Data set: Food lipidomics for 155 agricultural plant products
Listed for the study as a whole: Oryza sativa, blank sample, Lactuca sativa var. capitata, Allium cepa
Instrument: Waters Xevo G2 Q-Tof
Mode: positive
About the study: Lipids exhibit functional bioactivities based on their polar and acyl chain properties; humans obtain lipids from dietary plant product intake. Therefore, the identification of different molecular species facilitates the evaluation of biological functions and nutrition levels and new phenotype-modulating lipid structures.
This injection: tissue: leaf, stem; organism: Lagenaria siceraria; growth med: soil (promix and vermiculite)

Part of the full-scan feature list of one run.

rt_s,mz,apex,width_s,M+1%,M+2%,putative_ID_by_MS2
248,754.5601,3.8e3,17,-,-,
248,1446.0602,3.0e3,9,-,-,
248,903.5589,1.8e3,15,-,-,
251,758.5671,1.8e6,9,45,11,PC 34:2; C42H80NO8P [M+H]+
251,770.5736,2.0e5,11,49,14,
251,1516.1301,6.8e4,7,93,-,
251,758.8758,1.6e4,7,-,-,
251,730.5366,6.8e3,15,-,-,
251,812.5882,4.9e3,11,-,-,
251,680.5212,4.6e3,9,-,-,
251,728.5211,4.4e3,9,-,-,
251,1421.0544,3.3e3,7,-,-,
251,313.2719,3.1e3,13,-,-,
251,758.7803,2.6e3,11,-,-,
251,1525.0945,1.6e3,19,-,-,
253,716.5210,5.3e5,9,44,11,PE 34:2; C39H74NO8P [M+H]+
253,796.5928,1.3e5,9,-,-,
253,960.6626,8.3e4,9,56,-,
253,1474.0865,4.7e4,9,-,-,
253,577.5177,3.2e4,9,47,-,
253,1465.0507,1.2e4,17,86,62,
253,1495.0784,8.2e3,11,90,-,
253,911.6573,4.1e3,17,-,-,
253,1538.1369,3.3e3,11,-,-,
253,1498.0951,2.4e3,22,-,-,
253,866.6082,1.7e3,11,-,-,
253,1473.0825,1.7e3,15,-,-,
255,798.6004,1.7e4,9,-,-,
255,951.5852,1.7e4,13,59,21,
255,919.5568,4.4e3,7,-,-,
255,1542.1488,2.9e3,17,92,-,
255,905.5086,2.7e3,6,53,-,
257,706.5364,6.8e3,8,39,12,
257,1447.0777,3.1e3,11,65,24,
257,913.6697,2.5e3,13,-,-,
257,809.6044,1.6e3,8,-,-,
259,630.5095,1.2e5,6,-,-,DG 36:6; C39H64O5 [M+NH4]+
259,751.5479,4.7e4,10,-,-,C40H80O10P+
259,769.5761,4.3e4,8,-,-,
259,580.5376,3.8e4,8,-,-,
259,823.6126,1.4e4,6,29,-,
259,1509.1128,8.2e3,8,83,-,
259,1535.1359,5.2e3,10,77,-,
259,753.5604,4.7e3,8,-,-,
259,1503.0980,4.3e3,6,-,-,
259,614.4890,3.9e3,6,-,-,
259,1500.0901,2.4e3,15,145,-,
259,923.5189,1.8e3,6,-,-,
261,784.5842,3.7e5,13,48,15,
261,429.3731,2.3e4,7,-,-,
261,842.6372,5.4e3,9,-,-,
263,772.5907,7.6e4,7,-,-,
263,430.3787,5.1e4,7,-,-,
263,742.5385,3.6e4,9,49,14,PE 36:3; C41H76NO8P [M+H]+
263,810.6011,3.2e4,11,50,-,PC 38:4; C46H84NO8P [M+H]+
263,734.5702,2.0e4,7,45,11,
263,732.5528,6.4e3,9,-,-,
263,551.4222,3.4e3,13,-,-,
266,536.1631,2.6e3,7,-,-,
268,962.6782,2.5e4,8,58,-,
268,887.4912,5.5e3,6,-,-,
268,719.5396,3.0e3,12,-,-,
270,907.5212,5.6e5,8,72,40,
270,568.4266,4.0e3,12,-,-,
270,570.4397,2.1e3,10,30,-,
272,761.5873,3.2e4,14,40,13,
272,906.5157,1.2e4,8,-,-,
272,905.5310,2.8e3,10,-,-,
272,896.6692,2.5e3,14,-,-,
272,921.5015,2.2e3,8,-,-,
274,798.6067,4.0e4,12,47,-,
274,897.6783,2.8e3,6,-,-,
274,429.3669,1.7e3,17,-,-,
276,632.5241,9.0e4,8,42,9,DG 36:5; C39H66O5 [M+NH4]+
276,615.4998,7.8e3,8,-,-,
276,967.5426,2.1e3,16,-,-,
278,744.5518,3.6e4,7,50,-,
278,988.6940,8.4e3,10,73,17,
278,938.6772,2.9e3,5,-,-,
278,746.5773,2.5e3,7,-,-,
278,597.4864,1.8e3,11,-,-,
278,825.6293,1.7e3,13,-,-,
280,786.5981,3.3e5,12,49,14,C44H85NO8P+
280,844.6524,5.1e3,7,47,-,
281,774.6028,5.8e3,10,-,-,
281,808.5829,2.6e3,11,-,-,
281,770.5746,2.4e3,8,-,-,
282,537.5327,1.1e4,6,-,-,
282,786.4800,2.9e3,16,-,-,
284,569.4327,1.0e4,10,35,-,
285,776.6135,9.8e4,7,49,13,
285,907.5211,5.2e4,7,75,41,
285,885.5535,5.3e3,9,44,-,
285,568.4257,5.1e3,13,-,-,
285,1553.2314,3.5e3,7,-,-,
285,905.5766,3.4e3,7,-,-,
285,778.5350,2.6e3,30,-,-,
287,623.5416,1.6e3,12,-,-,
289,608.5229,1.7e5,8,42,10,
289,816.6539,5.0e4,7,52,-,C46H89NO10 [M+H]+
